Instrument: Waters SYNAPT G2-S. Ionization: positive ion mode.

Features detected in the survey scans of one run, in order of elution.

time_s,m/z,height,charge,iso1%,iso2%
77,780.149,3.0e2,1,59,-
77,170.080,2.0e2,-,-,-
77,269.303,1.7e2,-,-,-
77,242.283,1.6e2,-,-,-
77,536.167,1.3e2,-,-,-
78,779.146,3.5e2,-,-,-
78,359.239,3.4e2,-,-,-
78,423.198,2.8e2,-,-,-
78,159.018,2.8e2,-,-,-
78,781.136,2.2e2,-,-,-
78,139.914,1.9e2,-,-,-
78,731.133,1.8e2,-,-,-
78,429.238,1.8e2,-,-,-
78,112.895,1.5e2,-,-,-
78,146.165,1.3e2,-,-,-
79,246.134,2.7e2,-,-,-
79,112.087,2.7e2,-,-,-
79,156.113,2.0e2,-,-,-
79,160.902,1.7e2,-,-,-
79,281.088,1.7e2,-,-,-
79,120.055,1.4e2,-,-,-
80,375.212,3.8e2,-,-,-
80,213.113,2.4e2,-,-,-
80,190.096,1.4e2,-,-,-
81,166.123,2.8e2,-,-,-
83,197.127,2.4e2,-,-,-
83,399.253,2.1e2,-,-,-
83,247.166,2.0e2,-,-,-
83,174.087,1.8e2,-,-,-
83,240.987,1.8e2,-,-,-
83,659.474,1.5e2,-,-,-
83,703.500,1.3e2,-,-,-
84,835.227,1.6e2,-,-,-
86,799.244,3.8e2,-,-,-
86,217.104,3.4e2,-,-,-
86,801.245,2.7e2,1,60,-
86,833.224,2.5e2,-,-,-
86,209.155,1.3e2,-,-,-
88,710.209,3.6e2,-,-,-
88,262.982,2.6e2,-,-,-
88,149.022,2.0e2,-,-,-
88,834.250,1.3e2,-,-,-
88,125.082,1.3e2,-,-,-
89,711.206,3.5e2,-,-,-
89,194.151,2.2e2,-,-,-
90,306.304,4.0e2,-,-,-
90,439.170,1.4e2,-,-,-
91,400.231,4.5e2,-,-,-
91,173.077,1.7e2,-,-,-
92,363.371,1.4e2,-,-,-
92,233.077,1.3e2,-,-,-
93,760.225,3.6e2,-,-,-
93,148.088,2.3e2,-,-,-
93,279.278,1.8e2,-,-,-
94,104.992,2.5e2,-,-,-
95,230.140,4.7e2,-,-,-
95,687.197,3.8e2,-,-,-
95,551.630,2.1e2,-,-,-
95,189.112,1.9e2,-,-,-
95,615.449,1.8e2,-,-,-
95,166.097,1.4e2,-,-,-
95,151.061,1.4e2,-,-,-
96,516.537,1.7e2,-,-,-
96,375.207,1.6e2,-,-,-
96,174.090,1.6e2,-,-,-
96,614.480,1.6e2,-,-,-
96,153.139,1.3e2,-,-,-
97,125.025,2.4e2,-,-,-
97,536.161,2.3e2,-,-,-
97,102.968,1.7e2,-,-,-
97,752.244,1.6e2,-,-,-
99,487.508,4.3e2,1,38,-
99,800.237,3.1e2,-,-,-
99,241.271,2.7e2,-,-,-
99,142.035,2.4e2,-,-,-
99,163.098,1.8e2,-,-,-
99,401.215,1.7e2,-,-,-
99,753.224,1.6e2,-,-,-
99,376.355,1.5e2,-,-,-
100,423.199,1.5e2,-,-,-
101,354.283,4.1e2,-,-,-
101,799.252,3.4e2,-,-,-
101,801.243,2.6e2,1,69,-
101,271.164,1.7e2,-,-,-
101,193.133,1.4e2,-,-,-
102,613.181,2.0e2,-,-,-
102,283.167,1.5e2,-,-,-
102,312.189,1.4e2,-,-,-
102,779.156,1.3e2,-,-,-
103,194.154,4.3e2,-,-,-
103,761.219,3.3e2,-,-,-
103,246.134,2.4e2,-,-,-
103,338.966,1.7e2,-,-,-
103,637.468,1.6e2,-,-,-
104,326.377,3.9e2,-,-,-
104,175.132,3.0e2,-,-,-
104,715.159,2.1e2,-,-,-
104,169.131,2.0e2,-,-,-
104,355.071,1.6e2,-,-,-
105,136.062,4.6e2,-,-,-
105,116.107,4.0e2,-,-,-
105,312.363,2.0e2,-,-,-
105,246.129,1.5e2,-,-,-
105,712.212,1.4e2,-,-,-
106,388.388,2.6e2,-,-,-
106,836.234,2.5e2,-,-,-
106,148.087,2.2e2,-,-,-
106,579.423,1.4e2,-,-,-
107,209.172,1.7e2,-,-,-
107,166.097,1.4e2,-,-,-
108,280.095,3.0e2,-,-,-
108,102.967,1.5e2,-,-,-
109,687.206,2.0e2,-,-,-
109,663.449,1.5e2,-,-,-
111,169.135,3.1e2,-,-,-
111,762.214,2.1e2,-,-,-
111,402.407,1.9e2,-,-,-
111,312.193,1.7e2,-,-,-
112,610.177,4.6e2,-,-,-
112,526.427,1.6e2,-,-,-
112,399.246,1.4e2,-,-,-
113,752.232,4.7e2,-,-,-
113,611.183,4.6e2,-,-,-
113,399.250,2.5e2,-,-,-
113,348.322,2.2e2,-,-,-
113,368.424,1.4e2,-,-,-
113,488.509,1.4e2,-,-,-
113,637.966,1.3e2,-,-,-
115,171.151,3.1e2,-,-,-
115,103.054,2.9e2,-,-,-
115,262.981,2.7e2,-,-,-
115,694.180,2.5e2,-,-,-
115,355.285,1.7e2,-,-,-
115,336.190,1.4e2,-,-,-
116,711.208,3.7e2,-,-,-
116,835.230,2.6e2,-,-,-
116,170.081,2.3e2,-,-,-
116,802.246,2.0e2,-,-,-
118,681.489,2.2e2,-,-,-
118,288.089,2.2e2,-,-,-
118,247.167,1.6e2,-,-,-
118,781.148,1.6e2,-,-,-
118,269.302,1.6e2,-,-,-
118,366.408,1.4e2,-,-,-
120,693.171,3.6e2,-,-,-
120,354.288,3.2e2,-,-,-
120,570.594,1.6e2,-,-,-
120,151.097,1.4e2,-,-,-
121,102.968,1.7e2,-,-,-
121,231.123,1.6e2,-,-,-
122,834.242,4.8e2,-,-,-
122,688.195,2.1e2,-,-,-
122,753.233,1.6e2,-,-,-
123,125.024,2.7e2,-,-,-
123,174.089,1.8e2,-,-,-
123,240.232,1.6e2,-,-,-
123,132.056,1.3e2,-,-,-
125,550.622,4.5e2,-,-,-
125,273.167,1.8e2,-,-,-
126,246.049,3.5e2,-,-,-
126,703.504,1.7e2,-,-,-
126,180.979,1.5e2,-,-,-
126,192.137,1.4e2,-,-,-
127,297.143,2.4e2,-,-,-
127,207.124,1.9e2,-,-,-
128,209.152,2.3e2,-,-,-
128,423.198,2.0e2,-,-,-
128,139.913,1.6e2,-,-,-
129,149.082,1.4e2,-,-,-
129,239.148,1.3e2,-,-,-
131,752.236,3.6e2,-,-,-
131,174.148,3.0e2,-,-,-
131,614.482,1.4e2,-,-,-
131,206.116,1.3e2,-,-,-
132,125.070,2.3e2,-,-,-
132,537.167,2.0e2,-,-,-
132,688.200,1.6e2,-,-,-
133,398.037,4.0e2,-,-,-
133,801.243,3.0e2,-,-,-
133,297.057,2.0e2,-,-,-
134,158.012,2.9e2,-,-,-
134,336.069,1.8e2,-,-,-
134,779.148,1.6e2,1,78,-
135,550.627,4.4e2,-,-,-
135,129.102,2.8e2,-,-,-
135,273.167,1.9e2,-,-,-
135,401.215,1.8e2,-,-,-
135,167.154,1.6e2,-,-,-
135,278.997,1.4e2,-,-,-
135,702.530,1.4e2,-,-,-
137,149.023,2.3e2,-,-,-
137,439.171,2.1e2,-,-,-
137,281.049,2.1e2,-,-,-
137,681.493,1.6e2,-,-,-
138,204.060,3.9e2,-,-,-
138,198.043,3.3e2,-,-,-
138,423.194,1.8e2,-,-,-
139,800.246,4.0e2,-,-,-
139,612.178,3.1e2,-,-,-
139,336.192,1.7e2,-,-,-
